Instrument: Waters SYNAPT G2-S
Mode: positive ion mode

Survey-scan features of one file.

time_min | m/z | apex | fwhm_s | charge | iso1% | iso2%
4.27 | 279.863 | 2.2e2 | 34 | - | - | -
4.27 | 170.989 | 2.0e2 | 49 | - | - | -
4.27 | 192.139 | 1.9e2 | 88 | - | - | -
4.27 | 274.880 | 1.4e2 | 10 | - | - | -
4.27 | 273.887 | 1.1e2 | 11 | - | - | -
4.30 | 140.960 | 2.4e2 | 7 | - | - | -
4.30 | 140.992 | 1.3e2 | 12 | - | - | -
4.32 | 132.976 | 1.2e2 | 13 | - | - | -
4.32 | 180.990 | 1.2e2 | 19 | - | - | -
4.32 | 242.888 | 1.0e2 | 17 | - | - | -
4.32 | 119.087 | 1.0e2 | 19 | - | - | -
4.33 | 276.899 | 1.8e2 | 14 | - | - | -
4.33 | 284.205 | 1.6e2 | 14 | - | - | -
4.33 | 220.060 | 1.6e2 | 22 | - | - | -
4.33 | 206.152 | 1.4e2 | 8 | - | - | -
4.33 | 203.052 | 1.3e2 | 42 | - | - | -
4.33 | 269.918 | 1.2e2 | 23 | - | - | -
4.33 | 187.924 | 1.1e2 | 16 | - | - | -
4.33 | 227.937 | 1.1e2 | 9 | - | - | -
4.35 | 286.920 | 1.7e2 | 40 | - | - | -
4.35 | 159.024 | 1.2e2 | 10 | - | - | -
4.35 | 286.890 | 1.0e2 | 12 | - | - | -
4.37 | 261.131 | 2.0e3 | 24 | 1 | 17 | -
4.37 | 277.104 | 3.1e2 | 21 | - | - | -
4.37 | 239.149 | 2.7e2 | 26 | - | - | -
4.37 | 309.203 | 1.4e2 | 63 | - | - | -
4.37 | 288.923 | 1.4e2 | 42 | - | - | -
4.37 | 153.959 | 1.3e2 | 14 | - | - | -
4.37 | 150.013 | 1.2e2 | 8 | - | - | -
4.38 | 165.901 | 1.3e2 | 12 | - | - | -
4.38 | 220.113 | 9.7e1 | 33 | - | - | -
4.40 | 275.109 | 1.8e2 | 18 | - | - | -
4.40 | 138.972 | 1.5e2 | 7 | - | - | -
4.40 | 186.965 | 1.4e2 | 65 | - | - | -
4.40 | 245.078 | 1.4e2 | 17 | - | - | -
4.40 | 175.131 | 1.3e2 | 16 | - | - | -
4.40 | 225.911 | 1.1e2 | 41 | - | - | -
4.40 | 144.080 | 1.1e2 | 32 | - | - | -
4.40 | 218.110 | 1.1e2 | 11 | - | - | -
4.40 | 278.903 | 1.0e2 | 16 | - | - | -
